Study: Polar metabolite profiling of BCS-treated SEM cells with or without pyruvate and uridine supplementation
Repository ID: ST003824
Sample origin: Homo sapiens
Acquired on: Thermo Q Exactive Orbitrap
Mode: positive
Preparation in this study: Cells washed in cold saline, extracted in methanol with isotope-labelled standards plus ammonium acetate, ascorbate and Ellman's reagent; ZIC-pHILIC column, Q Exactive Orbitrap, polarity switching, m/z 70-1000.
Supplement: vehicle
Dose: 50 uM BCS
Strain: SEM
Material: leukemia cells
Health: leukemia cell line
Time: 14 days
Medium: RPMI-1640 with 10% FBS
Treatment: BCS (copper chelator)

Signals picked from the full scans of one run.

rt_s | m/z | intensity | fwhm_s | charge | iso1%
140 | 125.107 | 1.0e5 | 9 | - | -
140 | 182.117 | 8.5e4 | 17 | - | -
140 | 153.138 | 8.1e4 | 12 | - | -
140 | 207.137 | 6.9e4 | 14 | - | -
141 | 177.112 | 5.6e5 | 11 | - | -
141 | 184.133 | 3.3e5 | 11 | - | -
141 | 124.087 | 2.6e5 | 105 | - | -
141 | 543.065 | 1.6e5 | 8 | - | -
141 | 130.122 | 1.4e5 | 21 | - | -
141 | 160.133 | 1.3e5 | 26 | - | -
141 | 119.089 | 8.1e4 | 93 | - | -
144 | 231.169 | 1.1e5 | 15 | - | -
144 | 276.194 | 7.7e4 | 84 | - | -
146 | 650.639 | 5.5e4 | 26 | - | -
147 | 139.123 | 1.7e5 | 20 | - | -
147 | 224.164 | 7.9e4 | 14 | - | -
147 | 158.081 | 6.3e4 | 81 | - | -
147 | 141.066 | 5.1e4 | 12 | - | -
147 | 774.531 | 4.5e4 | 15 | - | -
149 | 250.987 | 3.6e5 | 90 | - | -
149 | 234.076 | 2.6e5 | 60 | - | -
149 | 139.086 | 1.5e5 | 21 | - | -
149 | 227.175 | 7.5e4 | 18 | - | -
149 | 252.143 | 4.0e4 | 6 | - | -
150 | 248.169 | 6.4e4 | 15 | - | -
150 | 172.071 | 5.9e4 | 6 | - | -
150 | 155.070 | 4.9e4 | 24 | - | -
152 | 121.076 | 1.5e5 | 12 | - | -
152 | 90.091 | 1.2e5 | 102 | - | -
152 | 314.179 | 6.9e4 | 48 | - | -
152 | 270.096 | 6.0e4 | 9 | - | -
152 | 250.050 | 6.0e4 | 50 | - | -
152 | 749.613 | 4.4e4 | 15 | - | -
152 | 81.044 | 3.8e4 | 14 | - | -
153 | 181.026 | 3.3e5 | 12 | - | -
153 | 124.075 | 2.1e5 | 14 | - | -
153 | 149.071 | 1.6e5 | 17 | - | -
153 | 198.052 | 9.5e4 | 12 | - | -
153 | 214.107 | 8.7e4 | 21 | - | -
153 | 222.052 | 7.8e4 | 12 | - | -
153 | 199.096 | 7.7e4 | 30 | - | -
153 | 537.165 | 5.6e4 | 162 | - | -
155 | 284.933 | 9.6e4 | 47 | - | -
155 | 165.091 | 4.4e4 | 41 | - | -
156 | 172.096 | 2.4e5 | 15 | - | -
156 | 360.360 | 9.8e4 | 33 | - | -
156 | 207.159 | 4.4e4 | 54 | - | -
156 | 71.085 | 3.9e4 | 9 | - | -
156 | 201.123 | 3.8e4 | 14 | - | -
158 | 294.115 | 6.0e4 | 151 | - | -
158 | 203.062 | 6.0e4 | 103 | - | -
158 | 169.133 | 5.7e4 | 20 | - | -
158 | 482.403 | 4.3e4 | 35 | - | -
158 | 214.143 | 4.2e4 | 41 | - | -
160 | 133.101 | 4.0e4 | 23 | - | -
161 | 125.071 | 1.4e5 | 95 | - | -
161 | 210.012 | 1.2e5 | 23 | - | -
161 | 290.268 | 7.8e4 | 85 | - | -
161 | 258.096 | 6.6e4 | 23 | - | -
161 | 648.457 | 6.0e4 | 141 | - | -
161 | 299.950 | 5.8e4 | 17 | - | -
161 | 110.060 | 4.8e4 | 23 | - | -
163 | 269.099 | 4.9e5 | 108 | - | -
163 | 268.959 | 3.8e5 | 48 | - | -
163 | 208.015 | 3.2e5 | 29 | - | -
163 | 127.050 | 2.8e5 | 12 | - | -
163 | 170.044 | 2.0e5 | 15 | - | -
163 | 229.070 | 6.4e4 | 14 | - | -
163 | 515.410 | 6.4e4 | 84 | - | -
163 | 112.075 | 5.3e4 | 75 | - | -
163 | 159.112 | 4.8e4 | 39 | - | -
163 | 151.102 | 4.4e4 | 8 | - | -
163 | 116.107 | 4.4e4 | 23 | - | -
163 | 243.054 | 4.3e4 | 14 | - | -
164 | 202.143 | 1.2e5 | 42 | - | -
164 | 531.407 | 6.1e4 | 66 | - | -
164 | 116.016 | 5.8e4 | 9 | - | -
164 | 228.047 | 5.3e4 | 12 | - | -
164 | 311.185 | 4.9e4 | 44 | - | -
164 | 213.123 | 4.8e4 | 21 | - | -
164 | 187.082 | 4.7e4 | 14 | - | -
166 | 157.169 | 2.2e5 | 48 | - | -
166 | 188.055 | 1.1e5 | 20 | - | -
166 | 91.054 | 6.6e4 | 62 | - | -
166 | 267.195 | 5.0e4 | 110 | - | -
166 | 277.199 | 4.2e4 | 20 | - | -
166 | 246.133 | 4.1e4 | 17 | - | -
166 | 95.060 | 3.7e4 | 9 | - | -
167 | 100.075 | 2.7e5 | 54 | - | -
167 | 165.048 | 1.1e5 | 14 | - | -
167 | 544.068 | 7.0e4 | 21 | - | -
167 | 202.107 | 6.7e4 | 38 | - | -
167 | 206.138 | 6.4e4 | 41 | - | -
167 | 514.929 | 6.0e4 | 36 | - | -
167 | 344.226 | 4.8e4 | 39 | - | -
167 | 243.133 | 4.1e4 | 18 | - | -
167 | 179.125 | 4.0e4 | 11 | - | -
167 | 235.169 | 3.9e4 | 33 | - | -
169 | 130.086 | 4.5e5 | 21 | - | -
169 | 366.073 | 1.1e5 | 30 | - | -
